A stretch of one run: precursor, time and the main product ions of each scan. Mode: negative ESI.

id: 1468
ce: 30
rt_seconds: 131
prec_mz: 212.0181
Product m/z, Height
92.049, 28
136.043, 22
141.001, 32
146.096, 42
148.112, 100
156.012, 22

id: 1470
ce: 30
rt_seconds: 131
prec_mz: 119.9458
Product m/z, Height
88.850, 100

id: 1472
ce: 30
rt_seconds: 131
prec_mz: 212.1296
Product m/z, Height
92.049, 28
136.043, 22
141.000, 34
146.096, 42
148.112, 100
156.011, 21

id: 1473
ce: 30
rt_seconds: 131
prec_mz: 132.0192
Product m/z, Height
77.013, 100
91.029, 96
115.125, 23
132.019, 27

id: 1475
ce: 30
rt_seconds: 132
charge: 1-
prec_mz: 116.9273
Product m/z, Height
73.028, 1
90.008, 2
99.925, 21
116.927, 100

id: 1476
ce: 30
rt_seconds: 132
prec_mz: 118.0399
Product m/z, Height
91.029, 49
98.034, 8
100.925, 30
105.062, 9
118.040, 100

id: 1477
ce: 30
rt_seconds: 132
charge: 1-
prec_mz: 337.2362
Product m/z, Height
255.233, 100
255.296, 1
337.236, 20

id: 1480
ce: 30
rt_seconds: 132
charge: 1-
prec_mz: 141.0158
Product m/z, Height
77.896, 21
80.059, 19
141.020, 100

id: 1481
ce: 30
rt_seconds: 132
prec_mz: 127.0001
Product m/z, Height
82.538, 100
83.177, 79
99.628, 79
120.525, 86

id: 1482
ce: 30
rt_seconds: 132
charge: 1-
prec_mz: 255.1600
Product m/z, Height
213.069, 100

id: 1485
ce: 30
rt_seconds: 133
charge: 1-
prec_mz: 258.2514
Product m/z, Height
258.188, 1
258.202, 1
258.252, 100
258.319, 1

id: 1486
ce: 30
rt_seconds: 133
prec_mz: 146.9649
Product m/z, Height
94.086, 95
100.140, 100

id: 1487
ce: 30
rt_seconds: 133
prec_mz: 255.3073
Product m/z, Height
213.054, 100

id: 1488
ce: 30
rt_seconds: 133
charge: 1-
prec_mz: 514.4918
Product m/z, Height
70.247, 3
83.745, 3
220.731, 5
223.769, 3
255.233, 100
258.252, 86

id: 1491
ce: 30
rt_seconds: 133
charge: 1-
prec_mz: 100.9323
Product m/z, Height
75.051, 1
100.932, 100

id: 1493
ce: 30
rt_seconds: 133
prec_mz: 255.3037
Product m/z, Height
255.150, 1
255.233, 100
255.284, 1
255.297, 1

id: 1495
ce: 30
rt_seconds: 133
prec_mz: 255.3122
Product m/z, Height
255.182, 1
255.233, 100
255.283, 1
255.298, 1

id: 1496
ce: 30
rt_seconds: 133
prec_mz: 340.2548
Product m/z, Height
216.271, 4
256.238, 4
258.252, 100
340.256, 23

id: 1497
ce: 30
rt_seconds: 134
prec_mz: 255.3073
Product m/z, Height
255.170, 1
255.182, 1
255.233, 100
255.283, 1
255.298, 1
255.313, 1

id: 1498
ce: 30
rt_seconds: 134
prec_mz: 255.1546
Product m/z, Height
255.150, 1
255.233, 100
255.284, 1
255.297, 1

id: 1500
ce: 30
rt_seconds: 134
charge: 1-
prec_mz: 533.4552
Product m/z, Height
255.233, 100
533.455, 35

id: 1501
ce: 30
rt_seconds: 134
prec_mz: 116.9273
Product m/z, Height
90.008, 2
99.925, 22
116.927, 100

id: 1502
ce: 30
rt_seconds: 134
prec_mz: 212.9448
Product m/z, Height
92.049, 12
93.053, 13
136.043, 11
137.046, 8
141.001, 14
142.004, 17
147.100, 43
148.112, 6
149.116, 100
156.012, 8
157.015, 13

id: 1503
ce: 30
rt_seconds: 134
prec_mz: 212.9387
Product m/z, Height
92.049, 16
93.053, 17
136.043, 12
137.046, 8
141.001, 14
142.004, 20
147.100, 41
148.112, 7
149.116, 100
156.012, 8
157.015, 14

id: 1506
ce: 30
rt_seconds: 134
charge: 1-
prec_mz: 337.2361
Product m/z, Height
255.169, 1
255.233, 100
337.236, 20

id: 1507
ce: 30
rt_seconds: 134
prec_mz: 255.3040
Product m/z, Height
215.212, 100

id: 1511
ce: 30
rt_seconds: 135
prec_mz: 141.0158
Product m/z, Height
112.491, 68
117.834, 53
141.020, 100

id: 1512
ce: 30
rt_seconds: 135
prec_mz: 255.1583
Product m/z, Height
255.169, 1
255.233, 100
255.296, 1
255.315, 1

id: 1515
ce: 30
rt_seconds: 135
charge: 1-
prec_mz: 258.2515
Product m/z, Height
258.186, 1
258.252, 100

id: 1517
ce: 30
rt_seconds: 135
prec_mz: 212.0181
Product m/z, Height
92.049, 26
136.043, 16
141.000, 28
146.097, 42
148.112, 100
156.011, 19

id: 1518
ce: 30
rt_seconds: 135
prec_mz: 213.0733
Product m/z, Height
92.049, 15
93.053, 15
136.043, 12
137.046, 7
141.000, 14
142.004, 22
147.100, 40
148.113, 8
149.116, 100
156.012, 9
157.015, 11

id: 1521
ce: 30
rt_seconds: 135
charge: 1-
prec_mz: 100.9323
Product m/z, Height
94.687, 1
100.932, 100

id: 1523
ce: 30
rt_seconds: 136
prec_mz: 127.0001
Product m/z, Height
92.140, 100

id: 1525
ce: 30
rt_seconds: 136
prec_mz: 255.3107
Product m/z, Height
255.168, 1
255.233, 100
255.293, 1

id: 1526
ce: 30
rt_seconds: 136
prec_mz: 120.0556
Product m/z, Height
77.694, 5
78.238, 5
83.727, 4
89.470, 5
120.055, 100

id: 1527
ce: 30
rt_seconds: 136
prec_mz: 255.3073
Product m/z, Height
255.152, 1
255.169, 1
255.183, 1
255.233, 100
255.284, 1
255.296, 1

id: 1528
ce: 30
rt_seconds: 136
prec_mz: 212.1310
Product m/z, Height
92.049, 28
136.043, 23
141.001, 33
146.097, 48
148.112, 100
156.011, 23

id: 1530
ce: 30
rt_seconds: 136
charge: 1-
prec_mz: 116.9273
Product m/z, Height
90.008, 3
99.925, 23
116.927, 100

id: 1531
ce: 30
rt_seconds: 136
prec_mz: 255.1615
Product m/z, Height
216.239, 100

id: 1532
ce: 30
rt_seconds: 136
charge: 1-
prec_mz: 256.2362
Product m/z, Height
213.868, 2
256.236, 100

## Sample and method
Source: Homo sapiens
Acquired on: Thermo Q Exactive HF hybrid Orbitrap
Treatment: fatty acid supplementation
Genotype: wild type
Time: 12 days
Mass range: lowmz
Material: iPSC-derived cardiomyocytes
Method: reversed phase C18, negative mode
Title: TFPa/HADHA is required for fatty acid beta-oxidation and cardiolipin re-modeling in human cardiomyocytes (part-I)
